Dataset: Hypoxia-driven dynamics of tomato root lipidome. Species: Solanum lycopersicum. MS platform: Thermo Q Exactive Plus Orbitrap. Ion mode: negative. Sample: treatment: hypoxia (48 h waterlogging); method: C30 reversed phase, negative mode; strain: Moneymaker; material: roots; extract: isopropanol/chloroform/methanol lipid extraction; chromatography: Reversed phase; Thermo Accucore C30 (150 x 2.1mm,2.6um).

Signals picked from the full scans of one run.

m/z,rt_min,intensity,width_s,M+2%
139.9069,26.50,6.1e4,13,-
170.9433,26.50,5.6e4,11,-
173.9253,26.50,5.1e4,23,-
146.8973,26.50,4.9e4,31,-
224.8798,26.52,2.8e5,88,-
239.0596,26.52,1.6e5,6,-
313.0787,26.52,1.2e5,8,-
165.0399,26.52,1.0e5,6,-
113.0228,26.58,2.4e5,15,-
913.7142,26.58,2.2e5,8,-
901.7137,26.61,1.2e5,7,-
180.8585,26.61,9.2e4,29,-
112.9883,26.66,2.0e5,73,-
113.0237,26.66,1.7e5,11,-
214.8510,26.66,1.4e5,29,-
643.1790,26.66,6.9e4,8,-
336.8556,26.66,5.0e4,28,-
112.9459,26.69,1.8e5,11,-
218.8774,26.74,2.6e5,88,-
239.0595,26.74,1.3e5,8,-
186.8873,26.74,1.3e5,72,-
313.0787,26.74,8.5e4,5,-
193.8787,26.74,7.4e4,37,-
927.7298,26.80,2.3e5,10,25
669.6195,26.80,2.2e5,8,-
112.9445,26.80,1.6e5,7,-
112.9976,26.82,6.7e4,18,-
915.7296,26.85,2.5e5,6,-
112.9804,26.88,2.1e5,47,-
227.9815,26.88,8.5e4,24,-
157.8999,26.90,6.6e4,28,-
194.8775,26.93,7.8e4,57,-
195.8788,26.93,5.3e4,21,-
113.0229,26.96,2.9e5,20,-
927.7299,26.99,1.6e5,8,-
192.8897,27.01,1.2e5,89,-
250.8471,27.01,7.5e4,37,-
154.9726,27.04,3.8e5,11,-
195.0243,27.04,2.9e5,13,-
264.9344,27.04,1.6e5,11,-
173.8682,27.04,1.0e5,13,-
384.9353,27.04,9.7e4,15,-
174.8281,27.04,7.0e4,15,-
112.9975,27.04,6.4e4,16,-
163.8393,27.07,3.2e5,13,-
172.8292,27.07,1.7e5,15,-
320.0599,27.07,1.3e5,11,-
293.0492,27.07,9.3e4,16,-
144.0266,27.07,8.6e4,15,-
553.2051,27.07,6.1e4,10,-
124.8932,27.07,5.9e4,23,-
239.0596,27.09,1.6e5,8,-
165.0399,27.09,9.2e4,7,-
313.0786,27.12,1.1e5,7,-
683.6352,27.15,1.2e5,7,-
915.7295,27.17,4.1e5,7,-
113.0229,27.20,2.4e5,21,-
112.9977,27.20,7.5e4,28,-
929.7452,27.23,1.8e5,10,-
189.8882,27.26,1.1e5,39,-
239.0596,27.28,1.4e5,6,-
264.9344,27.28,1.4e5,8,-
313.0786,27.28,8.3e4,8,-
145.0495,27.34,4.3e5,98,-
112.9881,27.34,2.0e5,128,-
112.9445,27.34,1.8e5,20,-
112.9809,27.34,1.8e5,19,-
112.9456,27.36,2.0e5,28,-
112.9804,27.39,2.2e5,59,-
929.7455,27.39,2.0e5,7,-
138.0185,27.42,3.3e5,169,-
697.6509,27.45,1.2e5,6,-
248.8493,27.53,1.3e5,54,-
930.7486,27.53,1.3e5,7,-
246.8524,27.53,1.2e5,62,-
239.0595,27.55,1.2e5,8,-
313.0786,27.55,9.0e4,8,-
165.0399,27.55,7.3e4,7,-
319.8727,27.64,1.5e5,127,-
111.0074,27.64,5.5e4,72,-
384.9353,27.72,1.6e5,20,-
112.9802,27.74,1.9e5,21,-
112.9808,27.74,1.6e5,11,-
711.6656,27.74,6.9e4,8,-
112.9462,27.77,1.8e5,7,-
112.9976,27.77,8.1e4,28,-
943.7606,27.85,4.4e5,7,23
957.7763,27.88,4.5e5,10,21
321.8698,27.88,4.9e4,133,-
228.9055,28.04,1.3e5,128,-
145.0495,28.10,3.9e5,34,-
112.9976,28.10,7.8e4,29,-
146.9225,28.12,9.4e4,18,-
248.9466,28.12,6.8e4,15,-
138.0184,28.15,3.5e5,50,-
983.7920,28.15,2.3e5,16,-
112.9802,28.23,2.0e5,29,-
739.6969,28.23,5.3e4,6,-
196.8782,28.26,1.2e5,137,-
157.8999,28.26,6.5e4,106,-
